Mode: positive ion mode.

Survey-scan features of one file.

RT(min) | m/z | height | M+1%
15.84 | 703.686 | 1.8e1 | -
15.85 | 602.554 | 7.2e1 | -
15.85 | 636.628 | 6.9e1 | -
15.85 | 660.643 | 6.0e1 | -
15.85 | 664.666 | 5.4e1 | -
15.85 | 482.467 | 4.7e1 | -
15.85 | 569.576 | 4.6e1 | -
15.85 | 657.616 | 2.5e1 | -
15.85 | 243.883 | 2.4e1 | -
15.86 | 595.602 | 5.5e1 | -
15.86 | 623.627 | 4.1e1 | -
15.86 | 629.585 | 3.2e1 | -
15.86 | 468.450 | 2.6e1 | -
15.86 | 517.436 | 1.7e1 | -
15.86 | 467.442 | 1.3e1 | -
15.86 | 539.533 | 5.9e1 | -
15.86 | 525.516 | 4.3e1 | -
15.86 | 637.650 | 3.9e1 | -
15.86 | 559.496 | 2.8e1 | -
15.86 | 495.464 | 2.2e1 | -
15.86 | 486.354 | 1.6e1 | -
15.86 | 469.446 | 1.4e1 | -
15.86 | 183.961 | 1.2e1 | -
15.87 | 563.536 | 5.4e1 | -
15.87 | 532.480 | 4.6e1 | -
15.87 | 670.613 | 3.9e1 | -
15.87 | 443.328 | 2.7e1 | -
15.87 | 615.567 | 2.6e1 | -
15.87 | 704.717 | 2.5e1 | -
15.87 | 640.567 | 2.4e1 | -
15.87 | 497.484 | 2.4e1 | -
15.87 | 682.628 | 2.2e1 | -
15.87 | 545.496 | 1.9e1 | -
15.87 | 301.148 | 1.3e1 | -
15.88 | 569.581 | 4.3e1 | -
15.88 | 603.568 | 4.1e1 | -
15.88 | 639.658 | 3.3e1 | -
15.88 | 679.666 | 2.5e1 | -
15.88 | 531.388 | 1.6e1 | -
15.88 | 163.992 | 1.4e1 | -
15.89 | 628.576 | 4.4e1 | -
15.89 | 535.505 | 3.8e1 | -
15.89 | 509.478 | 3.1e1 | -
15.89 | 543.561 | 1.5e1 | -
15.90 | 712.659 | 2.7e1 | -
15.91 | 662.651 | 6.7e1 | -
15.91 | 595.590 | 5.7e1 | -
15.91 | 480.445 | 4.5e1 | -
15.91 | 545.482 | 2.2e1 | -
15.91 | 355.271 | 2.0e1 | -
15.91 | 496.482 | 6.4e1 | -
15.91 | 607.599 | 6.2e1 | -
15.91 | 676.673 | 5.0e1 | -
15.91 | 672.639 | 4.7e1 | 57
15.91 | 670.633 | 3.7e1 | -
15.91 | 611.638 | 3.1e1 | -
15.91 | 114.017 | 1.6e1 | -
15.91 | 464.426 | 1.3e1 | -
15.92 | 551.533 | 6.2e1 | -
15.92 | 605.583 | 5.7e1 | -
15.92 | 658.627 | 5.4e1 | -
15.92 | 642.594 | 5.0e1 | -
15.92 | 523.505 | 5.0e1 | -
15.92 | 498.492 | 4.6e1 | -
15.92 | 528.537 | 4.1e1 | -
15.92 | 518.471 | 3.7e1 | -
15.92 | 700.669 | 3.6e1 | -
15.93 | 560.518 | 6.2e1 | -
15.93 | 614.562 | 5.7e1 | -
15.93 | 525.514 | 4.6e1 | -
15.93 | 629.587 | 2.9e1 | -
15.93 | 599.537 | 2.1e1 | -
15.93 | 694.621 | 2.0e1 | -
15.93 | 717.694 | 1.6e1 | -
15.93 | 666.588 | 1.4e1 | -
15.94 | 145.956 | 3.0e1 | -
15.94 | 530.476 | 2.1e1 | -
15.94 | 162.906 | 1.2e1 | -
15.95 | 565.549 | 6.9e1 | -
15.95 | 591.567 | 5.8e1 | -
15.95 | 686.657 | 4.3e1 | -
15.95 | 470.466 | 3.2e1 | 41
15.95 | 495.458 | 2.6e1 | -
15.95 | 170.098 | 1.3e1 | -
15.95 | 727.685 | 1.2e1 | -
15.96 | 628.585 | 5.5e1 | -
15.96 | 532.485 | 4.0e1 | -
15.96 | 138.982 | 1.9e1 | -
15.96 | 101.508 | 1.8e1 | -
15.96 | 543.572 | 1.2e1 | -
15.97 | 546.498 | 6.1e1 | -
15.97 | 621.612 | 5.2e1 | -
15.97 | 652.650 | 5.1e1 | -
15.97 | 549.524 | 4.9e1 | -
15.97 | 507.269 | 2.0e1 | -
15.97 | 744.734 | 1.6e1 | -
15.97 | 738.711 | 1.3e1 | -
15.97 | 703.698 | 1.3e1 | -
15.97 | 553.542 | 6.1e1 | -
15.97 | 595.605 | 5.5e1 | -
15.97 | 654.598 | 3.8e1 | -
15.97 | 584.608 | 3.5e1 | -
15.97 | 492.461 | 2.9e1 | -
15.97 | 700.661 | 2.9e1 | -
15.97 | 500.508 | 2.7e1 | -
15.97 | 147.941 | 2.0e1 | -
15.98 | 498.501 | 5.3e1 | -
15.98 | 600.546 | 4.6e1 | -
15.98 | 549.515 | 3.8e1 | -
15.98 | 575.403 | 1.1e1 | -
15.99 | 674.659 | 5.6e1 | -
15.99 | 605.570 | 5.4e1 | -
15.99 | 541.551 | 4.5e1 | -
15.99 | 631.600 | 4.2e1 | -
15.99 | 692.701 | 3.9e1 | -
15.99 | 675.653 | 3.7e1 | -
15.99 | 601.555 | 3.1e1 | -
15.99 | 384.348 | 3.0e1 | -
15.99 | 115.964 | 1.6e1 | -
16.00 | 589.555 | 4.4e1 | -
16.00 | 513.511 | 3.2e1 | -
16.00 | 530.468 | 3.1e1 | -
16.00 | 547.490 | 2.9e1 | -
16.00 | 677.666 | 2.8e1 | -
16.00 | 499.498 | 2.7e1 | -
16.00 | 478.425 | 2.1e1 | -
16.00 | 485.352 | 2.1e1 | -
16.01 | 482.469 | 4.5e1 | -
16.01 | 656.617 | 4.3e1 | -
16.01 | 142.988 | 3.4e1 | -
16.01 | 611.632 | 3.3e1 | -
16.01 | 468.449 | 3.1e1 | -
16.01 | 362.924 | 2.7e1 | -
16.01 | 715.682 | 1.5e1 | -
16.01 | 571.493 | 1.4e1 | -
16.02 | 678.681 | 5.6e1 | -
16.02 | 658.615 | 5.6e1 | -
16.02 | 511.499 | 3.5e1 | -
16.02 | 527.527 | 2.4e1 | -
16.02 | 660.633 | 7.1e1 | -
16.02 | 581.582 | 6.5e1 | -
16.02 | 397.291 | 5.8e1 | -
16.02 | 666.674 | 5.2e1 | -
16.02 | 583.586 | 4.9e1 | -
16.02 | 670.619 | 4.1e1 | -
16.02 | 659.615 | 3.8e1 | -
16.02 | 665.673 | 3.6e1 | -
16.02 | 367.284 | 3.4e1 | -
16.02 | 684.639 | 3.0e1 | -
16.02 | 293.283 | 2.9e1 | -
16.03 | 663.658 | 3.8e1 | -
16.03 | 558.504 | 3.5e1 | -
16.03 | 399.300 | 2.5e1 | -
16.03 | 712.677 | 1.8e1 | -
16.04 | 609.610 | 5.8e1 | -
16.04 | 484.481 | 3.9e1 | -
16.04 | 521.491 | 3.7e1 | -
16.04 | 643.605 | 2.3e1 | -
16.04 | 718.697 | 2.3e1 | -
16.04 | 481.463 | 1.5e1 | -
16.05 | 624.635 | 7.1e1 | 51
16.05 | 182.969 | 6.5e1 | -
16.05 | 664.666 | 5.9e1 | -
16.05 | 569.578 | 5.1e1 | -
16.05 | 535.498 | 3.9e1 | -
16.05 | 113.015 | 3.2e1 | -
16.05 | 497.494 | 2.2e1 | -
16.05 | 710.644 | 1.5e1 | -
16.06 | 630.599 | 5.9e1 | -
16.06 | 674.649 | 5.5e1 | -
16.06 | 575.534 | 4.6e1 | -
16.06 | 598.619 | 3.4e1 | -
16.07 | 494.464 | 4.9e1 | -
16.07 | 686.649 | 4.7e1 | -
16.07 | 506.465 | 4.2e1 | -
16.07 | 728.702 | 2.7e1 | -
16.07 | 587.521 | 2.7e1 | -
16.07 | 105.952 | 1.1e1 | -
16.08 | 650.658 | 7.2e1 | -
16.08 | 644.608 | 7.1e1 | -
16.08 | 508.485 | 6.1e1 | -
16.08 | 647.635 | 4.1e1 | -
16.08 | 625.646 | 3.7e1 | -
16.08 | 430.909 | 3.1e1 | -
16.08 | 492.467 | 2.8e1 | -
16.08 | 507.468 | 2.3e1 | -
16.08 | 115.968 | 1.4e1 | -
16.08 | 496.485 | 5.7e1 | -
16.08 | 158.967 | 4.8e1 | -
16.08 | 690.681 | 4.3e1 | -
16.08 | 441.316 | 2.3e1 | -
16.08 | 478.430 | 2.0e1 | -
16.09 | 676.668 | 5.9e1 | -
16.09 | 617.575 | 4.3e1 | -
16.09 | 561.509 | 3.4e1 | -
16.09 | 680.710 | 3.3e1 | -
16.09 | 689.677 | 2.9e1 | -
16.09 | 655.587 | 2.0e1 | -
16.09 | 371.832 | 1.6e1 | -
16.10 | 611.628 | 4.8e1 | -
16.10 | 665.685 | 3.5e1 | -
16.10 | 687.666 | 2.2e1 | -
16.10 | 186.148 | 1.9e1 | -
16.11 | 512.516 | 7.3e1 | -
16.11 | 551.529 | 6.4e1 | -
16.11 | 660.639 | 6.0e1 | -
16.11 | 637.630 | 4.3e1 | -
16.11 | 525.517 | 4.1e1 | -
16.11 | 572.517 | 4.0e1 | -
16.11 | 649.638 | 3.8e1 | -
16.11 | 509.489 | 3.6e1 | -
16.11 | 504.441 | 2.3e1 | -
16.11 | 742.707 | 1.3e1 | -
16.11 | 738.682 | 1.3e1 | -
16.12 | 679.677 | 2.9e1 | -
16.12 | 165.989 | 1.3e1 | -
16.13 | 577.546 | 5.6e1 | -
16.13 | 628.582 | 4.9e1 | -
16.13 | 688.673 | 4.8e1 | -
16.13 | 523.505 | 3.6e1 | -
16.13 | 659.632 | 2.8e1 | -
16.13 | 544.499 | 2.6e1 | -
16.13 | 468.452 | 2.2e1 | -
16.13 | 671.622 | 2.1e1 | -
16.13 | 327.247 | 1.6e1 | -
16.13 | 485.473 | 1.2e1 | -
16.13 | 650.647 | 7.4e1 | -
16.13 | 614.562 | 6.0e1 | -
16.13 | 146.983 | 5.1e1 | -
16.13 | 589.546 | 3.8e1 | -
16.13 | 559.496 | 3.0e1 | -
16.13 | 480.445 | 2.9e1 | -
16.13 | 675.647 | 2.8e1 | -
16.14 | 700.681 | 3.4e1 | -
16.14 | 693.714 | 2.5e1 | -
16.14 | 685.662 | 1.9e1 | -
16.14 | 556.465 | 1.7e1 | -
16.15 | 541.551 | 3.0e1 | -
16.15 | 511.497 | 2.7e1 | -
16.15 | 545.478 | 2.1e1 | -
16.15 | 741.717 | 1.4e1 | -
16.15 | 457.337 | 1.4e1 | -
16.16 | 624.627 | 5.8e1 | -
16.16 | 605.573 | 5.0e1 | -
16.16 | 563.529 | 4.1e1 | -
16.16 | 413.267 | 3.2e1 | -
16.16 | 470.471 | 2.4e1 | -
16.16 | 493.454 | 2.1e1 | -
16.16 | 495.460 | 2.1e1 | -
16.16 | 142.990 | 2.1e1 | -
16.16 | 369.298 | 1.6e1 | -
16.17 | 588.544 | 7.3e1 | -
16.17 | 630.598 | 7.3e1 | -
16.17 | 539.542 | 5.1e1 | -
16.17 | 338.345 | 5.1e1 | -
16.17 | 498.496 | 4.5e1 | -
16.17 | 600.556 | 4.4e1 | -
16.17 | 656.605 | 4.3e1 | -
16.17 | 597.616 | 3.6e1 | -
16.17 | 654.588 | 3.4e1 | -
16.17 | 504.456 | 2.5e1 | -
16.17 | 383.275 | 2.0e1 | -
16.18 | 319.299 | 5.4e1 | -
16.18 | 672.638 | 5.2e1 | 55
16.18 | 338.340 | 5.0e1 | -
16.18 | 528.544 | 3.2e1 | -
16.18 | 665.681 | 2.7e1 | -
16.18 | 712.683 | 2.6e1 | -
16.18 | 619.607 | 4.6e1 | -
16.18 | 651.658 | 4.4e1 | -
16.18 | 575.529 | 3.8e1 | -
16.18 | 634.868 | 1.9e1 | -
16.18 | 571.604 | 1.6e1 | -
16.18 | 105.958 | 1.6e1 | -
16.18 | 149.933 | 1.4e1 | -
16.19 | 607.598 | 6.0e1 | -
16.19 | 664.668 | 5.8e1 | -
16.19 | 591.572 | 5.4e1 | -
16.19 | 637.648 | 4.3e1 | -
16.19 | 625.634 | 3.8e1 | -
16.19 | 265.965 | 3.3e1 | -
16.19 | 653.683 | 2.8e1 | -
16.20 | 662.658 | 6.4e1 | -
16.20 | 633.615 | 4.9e1 | -
16.20 | 676.675 | 4.9e1 | -
16.20 | 182.968 | 4.3e1 | -
16.20 | 430.915 | 3.9e1 | -
16.20 | 704.689 | 3.3e1 | -
16.20 | 744.725 | 1.6e1 | -
16.21 | 539.533 | 5.4e1 | -
16.21 | 587.516 | 3.5e1 | -
16.21 | 689.682 | 3.2e1 | -
16.21 | 545.487 | 2.2e1 | -
16.22 | 617.583 | 4.8e1 | -
16.22 | 555.575 | 4.1e1 | -
16.22 | 692.705 | 3.3e1 | -
16.22 | 544.472 | 3.2e1 | -
16.22 | 186.978 | 2.7e1 | -
16.22 | 530.470 | 2.5e1 | -
16.23 | 650.653 | 6.9e1 | -
16.23 | 551.536 | 5.4e1 | -
16.23 | 512.518 | 5.3e1 | -
16.23 | 549.514 | 5.0e1 | -
16.23 | 553.556 | 4.8e1 | -
16.23 | 494.466 | 3.6e1 | -
16.23 | 544.486 | 3.1e1 | -
16.24 | 638.656 | 6.4e1 | -
16.24 | 512.512 | 6.0e1 | -
16.24 | 581.583 | 5.9e1 | -
16.24 | 565.541 | 4.7e1 | -
16.24 | 561.526 | 3.0e1 | -
16.24 | 547.501 | 2.7e1 | -
16.24 | 718.715 | 2.6e1 | -
16.24 | 115.087 | 1.8e1 | -
16.24 | 147.936 | 1.8e1 | -
16.24 | 663.442 | 1.8e1 | -
16.24 | 454.428 | 1.4e1 | -
16.24 | 534.503 | 7.0e1 | -
16.24 | 662.649 | 6.9e1 | -
16.24 | 642.604 | 5.0e1 | -
16.24 | 651.648 | 3.6e1 | -
16.25 | 591.560 | 5.1e1 | -
16.25 | 498.493 | 4.7e1 | -
16.25 | 535.498 | 3.8e1 | -
16.25 | 355.274 | 2.1e1 | -
16.26 | 635.633 | 5.1e1 | -
16.26 | 430.907 | 3.8e1 | -
16.26 | 500.518 | 2.5e1 | -
16.26 | 401.934 | 1.5e1 | -
16.27 | 658.625 | 5.9e1 | -
16.27 | 509.488 | 3.3e1 | -
16.27 | 399.315 | 3.0e1 | -
16.28 | 593.585 | 6.4e1 | -
16.28 | 146.979 | 4.8e1 | -
16.28 | 525.519 | 3.6e1 | -
16.28 | 541.557 | 3.1e1 | -
16.28 | 573.495 | 2.4e1 | -
16.28 | 483.458 | 1.7e1 | -
16.29 | 650.665 | 6.8e1 | -
16.29 | 184.988 | 5.6e1 | -
16.29 | 567.566 | 5.3e1 | -
16.29 | 514.526 | 3.2e1 | -
16.29 | 523.500 | 3.2e1 | -
16.29 | 659.616 | 3.0e1 | -
16.29 | 691.686 | 2.6e1 | -
16.29 | 434.320 | 2.6e1 | -
16.29 | 478.438 | 2.0e1 | -
16.29 | 186.148 | 1.4e1 | -
16.29 | 649.640 | 4.2e1 | -
16.29 | 645.601 | 3.2e1 | -
16.30 | 602.563 | 7.1e1 | -
16.30 | 609.603 | 4.9e1 | -
16.30 | 506.470 | 3.6e1 | -
16.30 | 336.320 | 3.0e1 | -
16.30 | 136.022 | 2.2e1 | -
16.30 | 740.707 | 2.2e1 | -
16.30 | 112.515 | 2.1e1 | -
16.31 | 660.648 | 6.2e1 | -
16.31 | 688.682 | 5.1e1 | -
16.31 | 577.552 | 5.0e1 | -
16.31 | 611.613 | 3.1e1 | -
16.31 | 716.705 | 2.7e1 | -
16.31 | 113.019 | 1.6e1 | -
16.31 | 462.397 | 1.2e1 | -
16.32 | 522.497 | 6.8e1 | -
16.32 | 624.628 | 6.7e1 | -
16.32 | 611.630 | 3.6e1 | -
16.32 | 603.553 | 3.6e1 | -
16.32 | 665.656 | 2.8e1 | -
16.32 | 393.299 | 2.3e1 | -
16.32 | 385.284 | 1.7e1 | -
16.33 | 660.637 | 6.6e1 | -
16.33 | 647.631 | 4.9e1 | -
16.33 | 537.525 | 3.9e1 | -
16.33 | 556.567 | 3.7e1 | -
16.33 | 362.923 | 2.9e1 | -
16.33 | 696.641 | 2.1e1 | -
16.34 | 644.610 | 6.8e1 | -
16.34 | 532.484 | 4.2e1 | -
16.34 | 665.675 | 2.8e1 | -
16.34 | 102.087 | 2.0e1 | -
16.34 | 486.508 | 1.1e1 | -
16.35 | 480.453 | 2.6e1 | -
16.35 | 468.457 | 2.5e1 | -
16.35 | 925.638 | 2.3e1 | -
16.35 | 693.714 | 1.9e1 | -
16.35 | 663.457 | 1.6e1 | -
16.35 | 748.736 | 1.4e1 | -
16.35 | 537.908 | 1.3e1 | -
16.35 | 621.613 | 5.7e1 | -
16.35 | 551.534 | 5.2e1 | -
16.35 | 498.903 | 3.3e1 | -
16.35 | 571.498 | 2.9e1 | -
16.35 | 474.310 | 2.4e1 | -
16.36 | 553.546 | 5.1e1 | -
16.36 | 147.934 | 1.6e1 | -
16.37 | 616.566 | 7.1e1 | -
16.37 | 526.527 | 6.6e1 | -
16.37 | 650.653 | 5.5e1 | -
16.37 | 676.663 | 5.4e1 | -
